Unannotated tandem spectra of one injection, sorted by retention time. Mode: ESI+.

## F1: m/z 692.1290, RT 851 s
(109.073 45) / (117.092 45) / (144.116 41) / (179.077 48) / (283.063 100) / (342.281 45) / (414.320 55) / (436.218 52) / (449.284 43) / (569.526 45) / (577.958 61) / (602.526 57) / (614.543 45) / (631.570 43) / (652.514 43) / (656.596 55) / (680.134 48)

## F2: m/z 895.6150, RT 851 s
(157.130 8) / (158.051 13) / (165.100 4) / (293.251 5) / (362.189 3) / (372.092 6) / (373.134 3) / (476.826 4) / (576.164 7) / (587.919 11) / (672.428 11) / (703.379 3) / (810.309 3) / (838.673 5) / (845.069 4) / (853.571 4) / (878.583 6) / (895.607 100)

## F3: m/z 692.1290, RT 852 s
(115.076 38) / (117.069 41) / (219.216 66) / (292.230 33) / (333.677 43) / (399.319 57) / (438.074 33) / (469.821 69) / (580.320 33) / (622.089 100) / (647.432 36) / (651.499 33) / (669.726 34) / (672.770 41) / (673.113 81) / (675.242 34) / (675.463 52) / (680.192 33)

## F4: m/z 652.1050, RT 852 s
(101.096 61) / (222.098 72) / (251.100 52) / (271.190 67) / (313.255 89) / (329.194 100) / (381.252 72) / (389.260 57) / (431.096 52) / (467.301 52) / (489.047 54) / (496.349 65) / (582.389 72) / (591.888 59) / (607.585 78) / (612.408 59) / (615.893 67) / (634.086 57)

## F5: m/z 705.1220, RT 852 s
(133.085 42) / (173.153 46) / (262.299 42) / (280.859 35) / (281.245 37) / (283.252 50) / (284.267 40) / (288.017 77) / (381.234 42) / (390.260 81) / (397.186 48) / (564.297 60) / (645.429 100) / (666.427 35) / (677.383 38) / (683.552 37) / (687.636 35)

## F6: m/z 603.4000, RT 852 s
(233.029 100) / (259.092 63) / (278.211 47) / (301.219 89) / (362.263 53) / (380.337 74) / (388.254 74) / (403.085 66) / (418.335 92) / (448.296 66) / (544.397 53) / (547.388 79) / (572.476 87) / (600.305 53)

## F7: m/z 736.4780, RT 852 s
(74.098 18) / (293.179 8) / (309.199 5) / (367.205 5) / (381.234 5) / (435.189 6) / (463.413 6) / (525.040 7) / (558.130 6) / (655.628 7) / (696.377 5) / (701.569 5) / (703.142 12) / (707.217 9) / (736.473 100)

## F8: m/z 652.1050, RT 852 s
(133.092 49) / (185.115 40) / (207.039 45) / (222.089 68) / (322.210 66) / (342.027 92) / (355.071 45) / (387.229 45) / (429.288 41) / (430.085 47) / (432.097 41) / (470.788 74) / (481.182 77) / (611.433 49) / (615.484 62) / (624.323 49) / (641.932 100) / (648.741 47)

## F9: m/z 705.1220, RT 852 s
(122.110 3) / (209.033 3) / (283.266 5) / (346.073 5) / (398.360 3) / (402.325 3) / (405.237 3) / (487.319 6) / (505.339 4) / (608.406 3) / (642.933 4) / (664.435 4) / (665.445 4) / (683.144 7) / (688.527 3) / (692.234 3) / (692.751 3) / (705.131 100)

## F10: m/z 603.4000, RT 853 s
(89.057 41) / (117.089 51) / (323.228 47) / (331.920 35) / (374.227 41) / (375.322 41) / (391.330 35) / (438.788 100) / (463.368 41) / (541.538 41) / (558.521 67) / (566.535 35)

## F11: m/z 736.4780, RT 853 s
(238.181 5) / (301.071 5) / (307.163 6) / (323.212 6) / (351.226 6) / (365.192 6) / (389.183 7) / (433.837 9) / (501.379 5) / (503.914 6) / (677.489 5) / (685.115 7) / (687.744 7) / (691.438 14) / (700.621 6) / (736.470 100)

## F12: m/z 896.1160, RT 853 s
(306.184 2) / (365.303 2) / (467.368 2) / (502.524 2) / (574.763 2) / (590.520 3) / (641.436 5) / (681.220 3) / (703.774 3) / (745.388 3) / (778.645 2) / (814.950 2) / (816.075 2) / (889.372 2) / (896.113 100)

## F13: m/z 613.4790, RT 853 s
(150.135 96) / (210.145 85) / (251.172 85) / (282.189 88) / (313.286 77) / (371.163 77) / (383.273 77) / (396.215 100) / (415.246 77) / (438.792 92) / (482.858 92) / (552.367 92) / (567.800 88) / (568.313 100) / (573.428 81) / (573.975 77) / (596.356 81) / (603.217 92)

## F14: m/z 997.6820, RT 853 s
(538.601 14) / (642.594 4) / (722.051 4) / (762.547 4) / (799.696 3) / (827.969 5) / (844.566 3) / (855.237 4) / (873.912 3) / (898.633 5) / (913.196 3) / (940.843 3) / (997.688 100)

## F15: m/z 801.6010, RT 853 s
(113.057 4) / (127.078 7) / (264.176 6) / (316.257 5) / (355.216 4) / (505.336 4) / (513.998 4) / (559.474 9) / (571.072 7) / (614.503 5) / (615.377 4) / (717.470 4) / (748.568 4) / (749.715 5) / (786.413 4) / (793.538 5) / (801.591 100)

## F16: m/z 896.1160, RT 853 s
(117.098 3) / (356.214 1) / (356.721 2) / (433.161 2) / (435.249 2) / (498.146 2) / (599.344 1) / (814.968 1) / (814.996 1) / (838.603 1) / (878.957 1) / (896.116 100)

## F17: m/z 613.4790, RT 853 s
(73.066 31) / (100.111 34) / (110.096 28) / (133.083 100) / (159.115 33) / (168.119 27) / (238.226 31) / (283.168 27) / (385.167 27) / (415.250 97) / (417.374 37) / (421.937 39) / (470.494 30) / (541.381 27) / (542.416 36) / (572.409 34) / (572.969 27) / (603.223 30)

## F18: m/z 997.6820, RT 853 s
(145.060 3) / (187.142 3) / (369.372 6) / (398.272 3) / (582.226 3) / (612.354 3) / (616.703 4) / (624.882 3) / (662.748 4) / (682.784 3) / (687.400 5) / (749.985 3) / (772.552 3) / (785.348 3) / (811.571 6) / (978.170 3) / (980.582 3) / (997.680 100)

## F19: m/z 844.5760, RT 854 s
(844.577 100)

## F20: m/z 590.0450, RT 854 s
(117.097 64) / (195.126 61) / (210.195 45) / (227.186 43) / (261.147 64) / (278.183 50) / (278.207 41) / (289.297 45) / (320.191 45) / (373.129 45) / (387.852 50) / (437.226 100) / (456.052 45) / (516.298 77) / (550.271 41) / (550.424 43) / (570.593 50) / (580.529 59)

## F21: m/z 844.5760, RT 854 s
(844.578 100)

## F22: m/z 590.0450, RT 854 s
(163.109 7) / (205.078 6) / (419.356 14) / (477.413 6) / (513.498 6) / (516.277 5) / (543.344 5) / (555.162 5) / (590.051 100)

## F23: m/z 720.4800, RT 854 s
(100.108 29) / (127.114 24) / (157.118 24) / (160.153 100) / (259.161 26) / (297.169 30) / (313.213 24) / (467.940 47) / (499.898 36) / (636.473 24) / (652.391 67) / (658.575 26) / (677.441 25) / (678.427 24) / (679.244 26) / (680.963 70) / (688.614 29) / (701.192 42)

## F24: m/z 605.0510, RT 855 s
(131.103 44) / (175.147 49) / (178.121 46) / (178.992 83) / (207.104 61) / (213.081 56) / (307.214 49) / (310.315 49) / (386.361 56) / (438.349 46) / (479.260 44) / (505.301 100) / (525.206 61) / (545.464 44) / (558.149 49) / (564.481 46) / (571.387 59) / (596.448 44)

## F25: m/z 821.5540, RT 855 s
(101.058 4) / (281.254 5) / (405.244 8) / (406.307 4) / (446.239 4) / (446.290 4) / (516.233 4) / (525.363 5) / (535.386 4) / (579.386 4) / (613.498 4) / (722.487 7) / (741.810 4) / (779.488 5) / (780.963 4) / (814.533 5) / (819.526 4) / (821.552 100)

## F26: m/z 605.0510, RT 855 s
(210.144 44) / (234.153 51) / (321.249 47) / (393.205 60) / (446.253 91) / (514.289 60) / (549.290 100) / (561.519 42) / (576.973 80)

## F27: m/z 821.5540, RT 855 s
(108.085 6) / (115.119 4) / (415.339 4) / (429.276 5) / (483.372 5) / (533.326 6) / (601.388 13) / (619.751 5) / (697.063 6) / (697.606 5) / (781.002 12) / (785.470 8) / (811.523 6) / (821.562 100)

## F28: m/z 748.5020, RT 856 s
(201.125 2) / (296.189 2) / (299.251 2) / (526.847 2) / (542.264 3) / (555.841 2) / (600.499 2) / (613.901 3) / (629.433 2) / (633.919 3) / (640.924 2) / (664.942 2) / (668.608 2) / (669.478 2) / (708.450 4) / (714.868 2) / (721.490 2) / (748.501 100)

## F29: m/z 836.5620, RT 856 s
(171.097 1) / (222.087 1) / (317.190 3) / (356.070 1) / (404.415 3) / (527.823 1) / (554.199 1) / (571.039 2) / (585.586 4) / (653.472 2) / (683.113 1) / (782.840 1) / (800.474 1) / (801.607 1) / (809.873 1) / (812.681 1) / (822.227 2) / (836.561 100)

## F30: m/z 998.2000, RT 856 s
(336.176 80) / (351.261 70) / (557.316 100) / (733.151 80) / (742.500 90) / (913.505 63) / (921.108 70) / (979.588 80)

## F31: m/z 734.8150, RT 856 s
(150.091 27) / (197.054 33) / (263.166 30) / (277.256 25) / (343.215 28) / (349.229 22) / (365.214 22) / (455.473 63) / (475.796 36) / (479.233 52) / (479.271 23) / (501.177 25) / (522.405 28) / (565.489 26) / (652.949 30) / (681.956 30) / (699.432 31) / (707.487 100)

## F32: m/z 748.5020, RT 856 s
(240.202 1) / (302.201 1) / (442.222 1) / (478.324 1) / (510.082 1) / (525.357 3) / (541.268 1) / (604.682 1) / (621.307 1) / (624.766 1) / (649.431 1) / (662.968 1) / (705.552 1) / (706.479 1) / (731.408 1) / (740.984 1) / (742.761 1) / (748.509 100)

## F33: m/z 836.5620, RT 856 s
(99.083 1) / (184.102 2) / (199.107 2) / (264.182 1) / (360.996 1) / (429.088 1) / (431.091 1) / (432.099 1) / (445.513 1) / (490.057 1) / (554.654 1) / (563.067 1) / (667.427 1) / (728.638 1) / (734.940 1) / (780.511 1) / (801.142 1) / (836.569 100)

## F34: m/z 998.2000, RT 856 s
(445.131 6) / (474.819 6) / (572.948 5) / (612.540 7) / (633.946 5) / (688.146 18) / (688.892 4) / (730.430 4) / (736.474 4) / (753.693 4) / (826.023 15) / (874.598 5) / (914.250 7) / (930.663 5) / (954.842 7) / (956.913 10) / (996.342 4) / (998.193 100)

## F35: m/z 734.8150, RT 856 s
(99.076 67) / (125.094 45) / (258.994 45) / (295.009 37) / (467.309 69) / (479.368 37) / (484.369 69) / (484.434 100) / (547.371 45) / (552.011 63) / (566.386 37) / (645.492 45) / (660.492 39) / (678.936 37) / (680.489 49) / (702.450 47) / (717.574 47)

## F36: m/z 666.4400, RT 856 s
(59.051 100) / (116.892 56) / (207.026 61) / (341.022 78) / (366.228 87) / (389.249 44) / (402.254 74) / (405.453 50) / (410.246 48) / (429.109 70) / (437.278 44) / (468.304 61) / (470.197 61) / (521.329 44) / (586.573 81) / (613.424 69) / (648.467 89) / (649.595 43)

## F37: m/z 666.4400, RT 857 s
(155.106 38) / (165.108 95) / (177.042 44) / (227.218 85) / (255.151 49) / (341.013 73) / (341.029 53) / (355.068 55) / (356.079 82) / (369.275 40) / (409.256 47) / (410.262 47) / (417.254 44) / (498.216 42) / (546.347 51) / (561.369 100) / (563.376 42) / (606.384 42)

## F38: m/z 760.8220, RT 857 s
(185.114 6) / (317.125 7) / (539.092 8) / (565.374 6) / (567.448 6) / (639.555 19) / (672.519 10) / (673.656 8) / (678.966 8) / (686.008 8) / (698.559 6) / (715.426 8) / (715.466 7) / (715.491 9) / (733.531 9) / (741.154 7) / (760.831 100)

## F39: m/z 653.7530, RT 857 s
(117.086 34) / (206.880 32) / (285.130 100) / (294.140 29) / (323.304 32) / (342.028 34) / (343.023 58) / (356.066 32) / (389.193 60) / (430.074 32) / (431.099 39) / (431.374 35) / (433.289 39) / (454.466 32) / (601.751 40) / (612.349 32) / (636.607 32) / (637.346 31)

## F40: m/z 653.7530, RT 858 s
(223.083 47) / (233.195 74) / (279.225 47) / (283.050 68) / (303.120 53) / (321.053 53) / (342.321 55) / (353.276 74) / (370.320 47) / (441.342 66) / (513.546 58) / (534.366 100) / (547.371 66) / (590.264 47) / (591.557 53) / (594.430 53) / (613.539 60) / (618.504 87)

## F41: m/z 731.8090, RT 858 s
(117.085 10) / (173.118 5) / (221.088 4) / (224.157 6) / (283.264 6) / (318.083 4) / (381.843 4) / (491.686 4) / (504.371 6) / (521.299 4) / (535.287 6) / (551.108 5) / (598.428 4) / (603.414 8) / (670.133 5) / (673.440 5) / (696.429 4) / (731.819 100)

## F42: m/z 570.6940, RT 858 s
(89.056 38) / (89.067 100) / (108.083 52) / (133.086 86) / (177.170 48) / (265.164 36) / (313.234 56) / (350.939 84) / (401.156 50) / (420.164 66) / (446.015 38) / (478.244 60) / (499.300 44) / (508.274 40) / (525.425 36) / (561.243 40)

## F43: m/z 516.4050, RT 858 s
(91.055 40) / (169.201 28) / (238.217 19) / (243.059 26) / (295.943 23) / (334.298 100) / (364.184 23) / (387.316 27) / (475.386 25) / (498.465 27)

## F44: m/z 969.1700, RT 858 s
(611.932 6) / (638.671 3) / (796.660 4) / (798.880 10) / (883.601 3) / (924.266 4) / (940.082 3) / (946.730 3) / (950.819 3) / (969.156 100)

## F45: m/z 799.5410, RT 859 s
(101.066 3) / (169.093 3) / (250.140 4) / (383.258 3) / (447.302 3) / (486.108 3) / (501.089 3) / (631.443 4) / (649.410 3) / (668.679 3) / (688.151 4) / (714.565 8) / (715.452 4) / (718.954 3) / (738.481 4) / (781.570 7) / (795.114 3) / (799.529 100)

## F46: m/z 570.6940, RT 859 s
(121.106 55) / (133.086 47) / (147.106 74) / (147.119 53) / (177.108 55) / (177.116 63) / (270.194 100) / (280.204 58) / (372.222 53) / (377.062 63) / (393.292 53) / (486.354 47) / (529.439 74) / (554.415 50) / (561.288 47)

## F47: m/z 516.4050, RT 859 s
(151.113 40) / (166.170 40) / (180.932 30) / (231.061 30) / (301.215 33) / (326.062 55) / (328.249 30) / (440.127 52) / (470.444 30) / (476.027 100)

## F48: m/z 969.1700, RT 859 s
(273.190 59) / (277.224 100) / (314.963 77) / (349.259 49) / (668.443 51) / (671.529 34) / (672.638 42) / (860.973 55) / (884.640 38) / (885.551 45) / (925.727 45) / (952.888 38) / (957.117 38)

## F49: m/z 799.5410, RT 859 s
(233.179 3) / (507.314 2) / (573.451 3) / (592.500 4) / (605.561 4) / (629.245 4) / (636.073 3) / (636.468 3) / (641.112 5) / (653.937 6) / (679.989 5) / (716.488 4) / (722.768 3) / (799.540 100)

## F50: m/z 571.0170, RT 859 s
(133.106 71) / (199.144 64) / (245.192 64) / (328.204 89) / (372.253 75) / (382.242 64) / (449.209 71) / (480.229 75) / (528.427 75) / (530.440 64) / (530.474 100) / (531.435 71)

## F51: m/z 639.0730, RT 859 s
(177.112 32) / (306.205 32) / (379.235 46) / (392.177 100) / (446.290 30) / (465.289 37) / (601.474 41) / (607.140 36)

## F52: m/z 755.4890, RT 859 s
(133.082 48) / (215.136 63) / (379.105 48) / (397.283 45) / (399.412 48) / (400.222 45) / (428.135 50) / (568.335 45) / (653.267 100) / (692.663 45) / (700.450 68) / (727.531 83) / (747.497 50)

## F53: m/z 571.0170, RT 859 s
(125.940 64) / (168.897 51) / (265.165 100) / (274.112 97) / (323.123 51) / (335.230 64) / (371.215 51) / (457.180 49) / (472.243 62) / (526.575 59) / (530.960 64) / (531.511 62)

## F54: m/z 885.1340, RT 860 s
(59.047 15) / (99.083 16) / (117.084 15) / (177.143 17) / (186.127 45) / (208.137 16) / (242.035 13) / (242.097 13) / (244.164 19) / (264.175 14) / (619.226 15) / (647.046 47) / (793.516 15) / (795.533 28) / (822.582 25) / (839.540 18) / (862.593 13) / (885.136 100)

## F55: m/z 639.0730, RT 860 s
(111.124 100) / (117.088 43) / (233.175 38) / (242.215 34) / (411.361 38) / (454.294 45) / (479.431 38) / (488.343 42) / (514.386 40) / (557.971 34) / (602.570 38) / (604.506 49) / (621.573 38) / (637.201 34)

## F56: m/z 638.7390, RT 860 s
(188.119 100) / (250.118 35) / (367.271 35) / (403.311 92) / (414.130 37) / (446.930 39) / (597.519 41)

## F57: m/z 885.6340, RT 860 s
(175.131 11) / (177.113 7) / (205.160 7) / (215.149 11) / (235.165 14) / (361.255 19) / (487.331 10) / (505.344 7) / (543.185 7) / (545.361 9) / (579.588 9) / (619.381 6) / (729.308 6) / (768.918 9) / (824.405 6) / (839.676 6) / (844.763 6) / (885.637 100)

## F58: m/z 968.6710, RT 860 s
(223.066 16) / (231.156 20) / (423.292 19) / (536.326 16) / (551.648 16) / (673.121 100) / (748.490 16) / (860.580 28) / (869.068 24) / (918.601 16) / (940.757 21)

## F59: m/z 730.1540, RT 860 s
(128.109 64) / (175.132 45) / (177.116 60) / (215.180 55) / (301.166 45) / (309.278 49) / (337.353 51) / (350.909 47) / (371.148 45) / (418.323 51) / (445.279 53) / (446.761 55) / (526.628 72) / (645.545 53) / (649.955 60) / (685.585 47) / (695.904 62) / (721.817 100)

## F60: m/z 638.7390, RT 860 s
(115.076 24) / (188.149 100) / (221.118 32) / (229.139 29) / (261.105 26) / (299.151 31) / (417.209 32) / (418.268 27) / (462.277 26) / (469.134 67) / (485.456 26) / (507.250 60) / (592.578 24) / (597.495 60) / (598.980 29) / (601.483 27) / (605.514 38) / (610.512 24)

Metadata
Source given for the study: cover crops
Preparation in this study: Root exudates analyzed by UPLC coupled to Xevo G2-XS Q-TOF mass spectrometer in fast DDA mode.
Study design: Root exudates of about 19 cover crop species were profiled by untapped LC-MS/MS in data-dependent acquisition mode. Each species has about three replicates, alongside pooled QC and blank samples. The design supports comparing exudate profiles between species.
Material: root exudate
Project: CoverCrop RootExudates LCMS/MS DDA
